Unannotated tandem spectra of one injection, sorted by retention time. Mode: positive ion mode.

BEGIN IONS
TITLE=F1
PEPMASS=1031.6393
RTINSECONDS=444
153.1328 93
171.1356 134
172.1435 98
228.1641 139
357.1757 127
360.2798 100
408.3265 91
411.2443 125
447.2940 132
456.7184 86
511.2432 84
524.3835 200
524.8798 79
526.2873 193
527.3169 999
527.3892 116
527.4235 93
528.3218 279
528.3651 114
529.3353 177
540.5291 89
546.3559 263
548.3492 89
549.2965 127
550.8051 82
599.2243 148
660.3260 98
665.3312 93
667.4916 109
693.0092 120
850.6550 125
882.7823 111
892.3467 107
935.4855 79
994.9767 116
1011.0302 82
END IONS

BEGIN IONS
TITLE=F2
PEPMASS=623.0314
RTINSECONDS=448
184.0766 84
202.9757 65
228.9716 77
229.9874 65
266.0820 71
267.9400 67
287.9433 90
289.9448 116
291.9716 69
310.3074 67
311.9414 66
329.9594 81
331.9471 160
349.9617 67
351.9572 159
371.9623 89
373.9726 75
391.9748 84
393.9729 110
394.4163 70
395.9622 88
413.9738 132
415.9739 92
417.0287 65
455.9853 203
457.9839 104
475.9933 241
476.9968 73
477.9920 355
478.9946 93
539.8546 80
540.0079 957
541.0070 138
558.0142 167
618.4462 74
623.0323 999
END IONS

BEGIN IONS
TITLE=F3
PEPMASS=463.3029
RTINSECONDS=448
125.0506 146
125.0662 114
128.0403 96
156.0747 105
157.0696 80
162.9432 73
163.1438 94
184.0747 96
188.1069 187
198.9433 157
199.1087 166
202.1044 105
203.1457 182
224.0810 84
227.1714 52
259.0666 119
265.1036 80
271.9900 87
276.0934 135
292.9405 100
325.2641 110
331.2245 130
335.2815 66
337.1550 116
339.1911 94
340.2867 84
348.8063 96
372.8753 64
377.1984 84
400.3483 57
401.9090 87
430.2974 73
448.3710 75
460.8784 103
463.3022 999
END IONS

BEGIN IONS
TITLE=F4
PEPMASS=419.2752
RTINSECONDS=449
91.0545 91
111.1176 87
120.9153 130
121.9997 147
123.1177 123
135.1176 106
140.0771 81
162.0514 108
162.9409 96
171.1384 102
180.0569 111
184.0802 91
186.0598 115
202.1131 134
203.0665 155
204.0791 74
243.1394 70
243.2417 51
273.9378 96
280.2945 94
323.3206 85
329.1875 113
340.2283 153
341.1896 89
354.3341 132
385.3381 142
391.3276 128
401.0092 125
417.2443 53
419.2760 999
END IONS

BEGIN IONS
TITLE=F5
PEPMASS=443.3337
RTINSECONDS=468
102.0915 172
155.0731 90
158.0804 87
179.1112 67
184.0715 84
184.8442 55
188.0825 65
202.1073 100
202.2289 73
211.8184 44
229.1563 78
247.9111 78
250.0366 90
264.2759 111
280.0615 91
283.2673 123
283.9773 91
284.2792 84
295.1120 53
300.7734 84
329.3136 53
332.3798 67
335.0342 55
340.3229 53
341.3255 123
342.3435 65
347.1934 49
350.7583 131
353.2235 52
359.2452 59
368.3294 76
391.1899 85
416.2459 59
424.1265 94
440.4033 125
443.3332 999
END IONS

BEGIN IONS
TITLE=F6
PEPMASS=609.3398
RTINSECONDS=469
104.1042 97
152.1461 71
163.0726 63
164.9208 81
177.1240 76
184.0729 170
184.9873 87
200.1113 103
204.9573 65
265.1360 69
270.1800 76
279.2368 76
281.2468 76
282.2778 61
323.8995 66
355.2660 69
373.1286 69
373.1939 71
379.1738 97
401.6539 81
425.4084 98
427.4074 79
434.2898 89
439.3293 65
441.2897 61
449.1921 86
467.3727 116
468.3664 116
469.3728 86
483.2316 66
483.3452 76
550.3246 110
572.3793 77
573.3118 92
607.3977 81
609.3365 999
END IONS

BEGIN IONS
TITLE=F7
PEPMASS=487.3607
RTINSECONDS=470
87.0441 117
144.0621 92
164.9233 115
165.0867 92
178.1148 115
185.0874 100
194.1555 123
203.1116 62
204.9829 66
216.1245 62
234.8878 125
242.1915 88
286.0648 82
312.3276 74
313.8295 113
317.0529 117
343.2191 100
367.3149 74
376.0912 48
403.1931 94
407.1143 113
423.3200 88
427.1855 123
434.3229 86
458.2745 96
468.2003 80
472.3603 76
476.3216 66
481.0971 78
481.2192 72
487.3588 999
END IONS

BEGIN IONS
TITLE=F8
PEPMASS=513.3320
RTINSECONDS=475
75.8768 68
95.0892 100
124.9994 102
150.0812 118
153.0670 115
159.0672 999
160.0683 75
172.0767 273
173.0744 103
186.0893 88
187.1130 88
200.1194 87
202.1071 90
214.0895 108
226.1776 83
242.2812 63
244.1694 80
246.7916 60
265.9716 72
282.2778 68
283.1133 83
283.2672 67
324.3325 120
325.2818 65
327.1956 73
340.7964 138
343.2300 70
369.3403 183
382.3388 90
415.2686 78
425.0393 63
455.2665 103
457.1686 77
469.3407 142
475.2245 72
511.2745 63
END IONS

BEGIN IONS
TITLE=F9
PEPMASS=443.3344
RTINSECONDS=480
81.0691 60
98.9856 75
148.0838 82
153.0548 67
178.9994 44
184.0774 46
228.1222 95
252.2333 56
260.0466 74
288.8484 56
291.2317 56
312.9569 43
320.1364 51
340.3307 56
341.3253 31
345.2403 48
355.0414 56
373.1634 68
384.2577 60
390.3370 79
404.3637 83
423.3242 76
424.3187 90
440.4009 79
441.4110 38
443.3353 999
END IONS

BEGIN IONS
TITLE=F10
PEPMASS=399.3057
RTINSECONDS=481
84.0855 105
88.0372 81
125.0026 78
131.0015 48
135.1150 76
143.0877 56
155.1422 49
184.0724 69
225.1503 66
252.1256 71
253.1651 53
264.2690 59
276.2022 52
277.1412 52
280.2207 52
296.2976 60
311.1235 76
315.1547 62
326.2037 46
354.3072 80
381.3248 62
388.1403 46
393.9698 32
399.3068 999
END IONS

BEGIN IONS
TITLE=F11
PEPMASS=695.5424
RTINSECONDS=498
113.0579 130
138.0587 108
167.1211 101
184.0856 121
191.9323 143
222.8806 90
225.1298 103
239.0712 92
300.2565 125
308.1892 156
313.2103 90
324.1431 99
337.0968 97
338.3425 97
353.2638 421
355.1651 103
355.2825 162
365.2674 999
366.2264 119
366.2678 479
366.8810 92
367.2677 138
375.2169 119
381.2943 90
391.2803 143
413.2623 94
435.1978 92
442.2970 99
451.2634 88
476.3871 121
494.3645 90
522.5146 88
551.5021 138
552.5095 114
595.5468 92
617.5225 97
END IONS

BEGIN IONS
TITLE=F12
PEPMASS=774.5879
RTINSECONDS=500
99.1142 74
114.9681 84
115.0769 81
162.9585 84
163.1438 67
168.0989 94
177.1187 98
184.0099 67
184.0733 999
185.0793 68
186.0751 77
204.0842 67
264.3000 82
265.2493 68
273.0992 71
318.2965 75
348.3275 99
402.1521 82
433.3624 75
509.2765 71
518.6682 75
519.2601 119
520.2693 70
566.5069 67
574.5569 115
592.5649 122
631.5559 81
633.5820 115
659.6776 79
661.6958 139
662.3863 68
673.6018 72
674.5721 68
756.5388 79
760.4477 77
772.6031 78
END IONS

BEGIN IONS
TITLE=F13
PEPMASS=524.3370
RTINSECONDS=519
133.0869 53
140.0532 55
157.1192 45
162.0579 66
172.0833 60
173.1384 34
184.0744 66
197.0103 86
201.1190 44
210.0942 44
229.0745 78
266.9091 42
267.8875 36
282.2908 44
284.6839 62
286.1786 147
286.8210 49
288.1947 999
288.2641 68
289.1984 313
333.3038 77
341.1704 49
349.1288 45
352.3528 37
367.2687 57
378.3221 59
383.3410 120
400.2761 45
464.2894 31
465.2966 31
470.2148 41
481.3712 34
492.3452 41
514.5288 34
522.4091 45
524.3418 48
END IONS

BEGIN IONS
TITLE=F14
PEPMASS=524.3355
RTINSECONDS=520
81.0708 104
104.1051 71
132.0524 95
148.1199 82
159.0638 94
163.0649 71
178.9965 100
181.0555 79
182.9919 68
195.1454 63
227.1741 77
246.0363 65
266.1725 62
287.3196 119
288.1955 999
289.1973 334
290.2006 135
294.0606 94
311.2427 73
319.2580 73
320.1928 60
326.1714 70
341.1852 73
347.6930 74
363.3365 98
383.3537 80
411.4572 65
425.3957 73
426.2243 74
464.3324 67
465.3185 128
475.4192 88
487.3343 85
492.2395 71
522.6091 71
524.3309 88
END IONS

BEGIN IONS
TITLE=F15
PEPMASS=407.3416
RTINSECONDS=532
81.8963 75
86.0936 59
94.0259 72
95.0580 82
98.9955 55
112.9797 66
123.1153 59
124.9999 113
127.1153 85
153.9981 62
154.1288 97
160.1111 47
169.0771 47
178.0432 74
182.0815 126
183.0885 82
184.0716 230
195.0901 78
195.1262 63
199.0246 47
215.1787 62
237.0620 59
245.2265 51
250.1822 137
264.2705 160
265.2733 79
277.0985 72
279.1804 47
284.8185 56
286.1956 78
302.7864 62
319.1483 70
345.2365 75
387.3734 58
402.3674 58
407.3412 999
END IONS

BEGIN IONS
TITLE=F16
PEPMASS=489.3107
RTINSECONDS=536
94.0741 66
127.0660 76
140.0675 66
198.0834 88
199.0526 73
213.1076 76
264.1691 85
277.2209 99
294.0575 59
301.2146 75
306.1544 75
311.2992 82
326.2723 88
329.2232 73
341.1049 80
344.1958 55
345.1590 121
350.2631 62
363.1816 104
367.3036 69
371.3415 64
385.3807 57
411.6835 43
431.3371 73
433.3665 59
440.0129 78
456.3277 64
473.3978 40
487.3304 87
487.3749 142
487.4577 73
489.3101 999
END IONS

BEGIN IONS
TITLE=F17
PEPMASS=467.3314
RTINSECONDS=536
89.0548 141
105.0677 174
109.0652 161
111.0421 169
123.0470 126
124.0743 108
125.0761 141
137.0700 143
140.9016 118
159.1166 131
175.0638 128
180.0461 148
183.0570 131
185.0685 113
199.0522 999
200.0548 138
202.0902 174
203.1060 161
225.0581 138
239.1448 121
242.1575 161
245.1923 123
247.1635 113
270.3239 138
283.2473 116
295.1459 101
298.1623 169
309.2648 118
324.2646 154
326.2723 118
342.3248 126
370.3232 156
371.2496 113
377.2216 116
386.2944 126
465.2967 231
END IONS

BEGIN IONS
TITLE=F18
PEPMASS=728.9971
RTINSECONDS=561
115.0770 27
117.0906 56
124.9981 49
157.1022 33
175.1334 57
178.0911 26
178.9197 29
184.0743 999
185.0767 44
185.0977 26
186.1250 40
203.1317 28
206.1602 34
215.1485 29
220.0968 28
244.1726 33
245.2318 29
275.1663 26
284.8322 26
287.2539 31
302.2128 27
339.2903 27
342.2001 29
468.4116 30
498.4077 28
589.5132 47
590.5189 67
591.5322 111
592.5396 64
685.4219 26
685.4636 28
686.3329 30
714.4399 32
725.5558 36
726.5102 54
729.0043 42
END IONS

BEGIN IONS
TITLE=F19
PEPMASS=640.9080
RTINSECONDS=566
71.9870 372
87.0453 633
133.0848 354
145.0844 360
157.1045 366
158.1252 273
186.0731 308
186.1219 366
200.1310 337
203.1269 453
204.1395 372
220.1290 302
229.1425 662
255.1538 337
261.1694 575
312.2468 291
339.2862 273
359.2034 378
413.3104 256
418.2501 337
454.3382 256
466.9709 337
468.4799 314
476.2912 395
569.3538 401
589.3434 337
603.5406 389
637.9260 447
638.3600 279
638.9473 261
640.9084 999
END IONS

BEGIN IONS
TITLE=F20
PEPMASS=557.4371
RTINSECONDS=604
79.0522 105
109.1005 136
133.0665 111
137.0910 121
163.1514 100
177.1109 94
210.1523 92
218.9569 92
232.9938 92
242.2814 88
247.2105 102
249.9654 90
250.1823 88
252.2712 88
264.2662 125
275.1596 94
280.2644 100
283.2608 109
313.2032 119
319.1697 123
357.1346 105
363.1667 100
416.3432 96
426.4384 96
429.3122 109
475.7798 140
499.4198 98
510.4083 96
515.3012 184
519.5063 125
536.4194 98
539.3977 121
543.3569 92
554.5954 119
555.4993 92
557.4366 999
END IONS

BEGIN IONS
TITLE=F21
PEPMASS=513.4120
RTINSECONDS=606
95.1007 121
96.0899 115
109.1046 102
117.9629 100
123.1197 90
132.0160 167
147.0792 119
147.1178 117
225.0819 111
253.2698 111
257.2619 92
262.8493 102
272.2752 140
281.2635 98
285.8123 125
311.2957 100
312.8056 136
316.8087 92
338.2253 128
354.3823 92
385.3572 104
387.1974 121
397.7909 130
404.9153 105
406.8096 119
450.4527 92
457.2760 105
458.2958 90
470.3362 96
474.2588 111
477.2115 104
487.2119 94
499.3440 96
511.3421 96
511.3915 98
513.4105 999
END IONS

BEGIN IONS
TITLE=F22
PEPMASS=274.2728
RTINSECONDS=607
114.9958 174
120.0402 129
123.0447 122
129.0715 129
131.0857 88
132.0429 163
132.9953 86
139.9098 127
142.0648 102
146.0605 434
147.0669 497
148.0874 104
159.0746 124
170.0606 120
172.0756 86
174.0516 217
175.0629 999
176.0627 129
178.0564 142
184.0746 129
186.0567 90
187.0586 81
188.0387 93
188.0686 506
189.0868 86
189.1306 133
191.0985 124
199.0593 190
202.0863 172
203.0860 77
230.1440 118
231.8631 122
241.1161 72
272.1669 88
272.1964 97
274.2755 206
END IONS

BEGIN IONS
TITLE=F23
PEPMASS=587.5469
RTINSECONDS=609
62.9765 93
101.0691 144
114.0938 144
130.1656 112
151.0716 130
157.0820 102
169.0796 132
174.1497 149
175.0138 137
184.0735 146
191.1398 114
209.0786 93
230.1170 123
255.0158 123
275.1957 100
278.2511 98
279.2268 146
283.2806 151
289.0949 116
389.3046 160
425.3141 107
427.3005 146
437.2443 95
490.3233 102
497.4401 95
523.2505 95
527.3418 95
530.2674 102
532.3889 95
544.4042 93
545.3533 200
573.3737 163
585.3833 109
585.4218 98
585.6081 105
587.5479 999
END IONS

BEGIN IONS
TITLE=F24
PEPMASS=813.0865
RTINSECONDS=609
87.0459 150
99.0825 79
101.0971 93
117.0930 158
124.0833 69
158.0577 93
175.1314 280
184.0732 999
186.1279 172
200.1240 172
215.1451 102
216.0923 86
233.0543 108
233.1778 98
234.1785 101
244.1649 86
245.1584 76
256.1694 73
273.1845 80
278.2246 80
291.2155 102
292.2230 75
302.2039 90
302.7033 73
437.1279 73
605.6132 95
616.6009 135
617.6018 134
634.6138 261
635.6112 203
796.6702 166
797.6714 96
798.6686 163
809.5837 87
810.0228 74
810.5957 163
END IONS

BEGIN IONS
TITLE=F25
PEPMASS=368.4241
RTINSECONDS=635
101.0573 104
109.1048 82
125.0642 134
131.0861 108
174.0556 87
184.0750 99
201.1084 99
223.0946 52
241.1167 97
242.1085 112
258.2326 136
284.2892 99
311.2682 156
324.3193 97
324.3762 91
331.1672 87
349.3269 110
350.2266 130
350.3159 84
351.3472 110
366.3182 238
366.9120 67
368.4270 999
END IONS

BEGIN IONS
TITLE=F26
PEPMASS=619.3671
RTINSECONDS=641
87.0441 150
102.0006 155
123.0426 164
125.9949 194
181.0932 157
185.9441 164
229.9230 145
236.1693 164
248.9826 159
264.2657 336
265.2785 142
267.9596 145
289.9522 177
292.3047 145
301.7014 167
324.1072 150
331.9521 150
341.2702 179
349.9619 150
354.9590 155
373.9664 150
393.9751 197
455.9968 242
457.9843 204
475.9984 297
477.9880 164
540.0040 999
540.0788 197
541.0133 184
558.0157 775
558.0790 145
559.0071 157
570.7448 142
616.4880 150
617.5739 187
619.3672 758
END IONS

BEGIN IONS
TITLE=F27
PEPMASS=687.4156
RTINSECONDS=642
87.0479 102
93.0668 137
121.0990 143
127.1468 102
135.1129 121
157.1221 118
184.0802 116
215.1352 123
228.1733 130
229.1653 123
235.1471 134
292.3354 107
310.3042 123
313.2666 109
345.2848 107
358.4319 125
397.2126 127
431.3746 105
438.2803 121
481.3156 125
482.2668 143
498.2390 112
500.5045 123
523.4739 125
541.4543 123
549.4909 112
628.5425 105
629.5496 121
633.4060 105
634.5272 109
642.0805 112
645.5861 107
649.4253 118
683.5184 134
685.4313 189
687.4158 999
END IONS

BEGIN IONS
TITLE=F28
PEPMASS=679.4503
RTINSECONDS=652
82.9467 156
137.1051 164
155.0039 193
156.1469 158
159.0667 150
187.0943 183
191.9241 142
209.1824 161
253.2669 169
292.3015 210
308.3325 185
313.8722 175
440.2011 148
459.1905 145
493.2496 446
495.2605 333
503.8456 145
531.3994 161
549.3141 728
550.3134 446
551.3638 201
565.4907 140
567.3243 148
605.3751 999
606.3803 201
607.3743 183
646.0814 172
661.4396 191
661.5818 175
662.4374 362
675.6781 188
676.5641 172
676.6292 153
677.4175 491
677.4785 223
679.4449 287
END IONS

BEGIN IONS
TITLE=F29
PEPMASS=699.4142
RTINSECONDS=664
87.0451 30
115.0749 18
117.0903 20
163.0933 22
167.0673 21
179.1087 22
184.0726 215
189.0518 22
258.1847 30
264.2686 30
308.2664 21
311.2916 22
312.2988 19
317.1491 18
320.2115 22
333.1380 24
341.3074 22
370.1671 17
415.1966 21
430.8508 18
514.7785 25
533.3215 19
563.4980 21
572.2853 20
577.5456 20
602.4120 23
623.3912 27
623.4651 18
641.5826 18
645.3644 23
650.0593 18
657.0214 22
675.1722 20
688.1053 18
697.6398 22
699.4152 999
END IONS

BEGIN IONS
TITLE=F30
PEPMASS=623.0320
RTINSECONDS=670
103.0090 257
112.0038 216
115.0856 199
124.1168 202
133.0851 209
184.8904 209
191.1595 192
203.1291 213
223.1065 270
250.2519 388
257.2019 189
262.3023 246
264.2660 284
280.2682 189
281.1508 233
293.6935 206
311.2938 219
317.1987 192
333.9544 388
351.9512 385
373.9657 213
386.3382 192
393.9717 287
398.9543 233
455.9848 523
475.9918 310
477.2776 202
477.9915 625
539.1724 253
540.0044 564
553.5529 216
558.0129 378
573.3556 196
619.2733 213
620.3647 290
623.0355 999
END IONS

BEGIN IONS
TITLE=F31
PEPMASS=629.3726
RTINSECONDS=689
123.1177 113
142.1196 75
163.1110 83
225.0673 79
233.0820 104
233.1215 74
233.1792 72
243.1178 107
250.7236 72
252.2809 100
277.0658 111
299.0695 89
311.9945 72
313.2739 83
314.1682 102
318.2048 74
367.2965 130
373.2521 74
387.2019 92
394.9776 75
415.8854 96
425.3845 104
445.2790 98
478.4158 74
496.2728 98
505.3288 79
525.6187 111
537.0601 77
569.3928 85
608.2662 75
609.3992 75
621.8528 98
627.5815 74
629.3737 999
END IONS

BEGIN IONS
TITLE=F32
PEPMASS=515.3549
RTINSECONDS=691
90.9785 127
120.0969 82
176.0647 98
215.1846 127
217.0432 125
233.0483 85
239.8431 120
252.2743 74
253.0484 89
256.2753 145
257.2620 127
259.0602 118
283.2607 96
287.1212 120
290.9570 89
318.7862 145
347.1932 98
397.7791 58
399.2473 96
400.9810 107
412.2847 98
427.2555 89
442.0669 94
469.3098 107
470.3214 107
471.3241 54
485.2483 87
512.4980 103
513.0923 103
513.4165 109
513.4931 82
515.3528 999
END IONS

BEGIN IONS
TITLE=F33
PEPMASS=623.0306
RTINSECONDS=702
107.9654 181
125.9943 147
189.0456 134
191.9593 142
249.0040 152
264.2656 215
269.9998 165
273.2004 139
312.3903 163
313.2939 149
331.9658 136
332.0491 157
333.0133 189
341.6811 163
351.9568 136
371.9692 173
395.9645 176
413.9740 173
429.2291 163
431.9929 155
455.9824 262
475.9982 275
477.9862 341
478.9882 207
494.9949 165
496.7788 139
522.5178 157
540.0029 999
541.0688 134
558.0125 202
615.8029 168
619.3779 168
619.5230 149
621.3517 144
621.4208 155
623.0338 383
END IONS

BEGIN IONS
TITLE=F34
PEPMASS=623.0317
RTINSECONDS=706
184.0610 278
207.0427 278
233.1786 311
247.0507 278
249.9430 250
261.0281 291
262.2545 450
272.9379 221
282.2178 229
291.2279 237
291.9408 221
298.3164 229
300.0080 233
301.0936 246
308.3458 241
308.9290 225
309.9605 241
331.9444 364
349.9741 291
372.0079 274
387.2439 209
396.0005 209
415.9669 254
429.2790 233
457.9720 291
475.9967 311
477.9859 426
479.3107 225
540.0045 999
558.0132 495
566.3407 258
603.6600 209
619.3631 311
620.3677 360
621.4484 246
623.0325 974
END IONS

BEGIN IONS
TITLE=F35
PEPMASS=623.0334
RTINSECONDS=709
101.0592 166
124.0812 161
206.9716 173
240.1482 185
255.2130 170
258.2452 200
262.2473 197
270.9553 166
279.2306 164
329.9678 170
334.9361 166
351.2910 173
353.9488 176
366.2722 157
371.2385 157
371.3189 209
393.9699 200
411.9663 191
413.9796 170
421.4167 176
438.8925 179
453.2844 157
469.2510 179
477.0107 185
477.9849 188
540.0013 926
547.3634 176
551.0016 166
558.0280 357
562.5449 161
573.3649 182
619.6069 218
620.3665 554
620.5347 176
621.3907 336
623.0313 999
END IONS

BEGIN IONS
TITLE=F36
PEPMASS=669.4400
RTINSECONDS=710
87.0423 115
93.0705 102
123.1155 117
156.0773 128
203.1264 128
240.1143 100
261.1700 84
283.2676 80
288.1565 78
300.2360 104
322.3527 100
341.1823 72
349.2635 108
363.1820 74
368.3906 108
383.3273 76
411.3206 100
421.3922 110
428.3743 100
459.1990 82
474.3113 124
479.2943 91
481.1849 74
498.9982 82
510.3767 126
586.4330 91
602.5239 104
603.4025 98
603.4855 115
646.9254 97
649.4103 108
666.5375 95
666.6145 85
667.5798 89
667.7133 82
669.4358 999
END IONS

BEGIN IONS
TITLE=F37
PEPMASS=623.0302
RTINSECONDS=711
104.0079 147
121.1011 176
167.9424 136
168.0835 189
206.9629 173
241.1472 144
243.9117 144
245.9400 136
261.1859 155
269.9319 233
282.3081 163
291.9524 178
331.9449 149
333.9507 149
351.9668 152
380.2470 136
393.9630 142
420.7597 147
455.9878 199
457.9839 144
475.9909 233
476.2308 134
477.9836 260
503.3278 155
540.0024 718
541.0187 233
558.0098 231
574.3503 160
619.3727 291
620.3770 317
620.4263 134
620.5850 165
621.2773 176
621.3795 176
621.4361 257
623.0235 999
END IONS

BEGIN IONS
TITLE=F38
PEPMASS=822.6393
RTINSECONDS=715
107.9719 113
157.1321 115
158.9664 110
184.0757 122
203.1289 156
242.2846 77
243.1549 101
246.9481 113
264.2763 113
267.2866 115
282.2915 99
291.2217 144
305.9843 90
314.2173 147
417.2574 110
486.8044 108
505.3369 104
509.3802 110
620.4059 131
628.6093 138
633.6163 101
646.5967 124
703.7211 77
712.5073 97
724.5923 83
733.0123 99
745.5189 77
764.6147 122
766.5178 101
778.5347 144
785.0321 83
787.4568 110
799.9003 92
808.6384 79
819.5906 90
822.6443 999
END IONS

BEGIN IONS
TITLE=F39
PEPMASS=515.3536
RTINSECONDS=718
123.0842 130
125.0548 100
162.9987 123
175.9404 117
191.0652 72
200.9469 100
218.9210 102
219.8072 119
221.1324 70
231.0221 149
242.2870 134
243.1169 113
251.0722 136
256.2581 125
256.8120 89
269.2425 85
274.1739 104
283.2567 113
285.2676 77
309.1208 72
363.7872 119
371.1645 74
387.2513 94
393.3305 106
411.2753 102
426.7904 108
447.0115 85
469.3170 85
470.3137 87
486.2987 125
512.5007 125
513.1857 106
513.4199 102
513.4559 108
513.5008 200
515.3536 999
END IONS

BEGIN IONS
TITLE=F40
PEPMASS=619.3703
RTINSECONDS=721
97.0964 152
117.9610 162
167.1420 184
189.1258 155
193.9068 162
203.9545 149
226.9743 142
252.2655 155
262.2477 155
263.1305 165
269.9587 230
312.1494 139
316.9547 217
331.9475 310
336.9698 217
353.9457 142
415.9670 204
435.3771 149
458.0001 155
475.9110 178
475.9873 320
477.9946 330
478.9993 165
503.3067 149
511.2672 158
519.5392 171
539.8792 165
540.0059 973
558.0319 149
573.3547 152
588.2696 155
602.0273 191
616.4909 155
616.5313 191
617.4178 171
619.3674 999
END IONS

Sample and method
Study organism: Homo sapiens
Mass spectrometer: maXis
Preparation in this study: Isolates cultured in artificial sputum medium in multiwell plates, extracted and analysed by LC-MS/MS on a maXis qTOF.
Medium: artificial sputum medium
Material: culture
Data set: CF Strains ASM Media
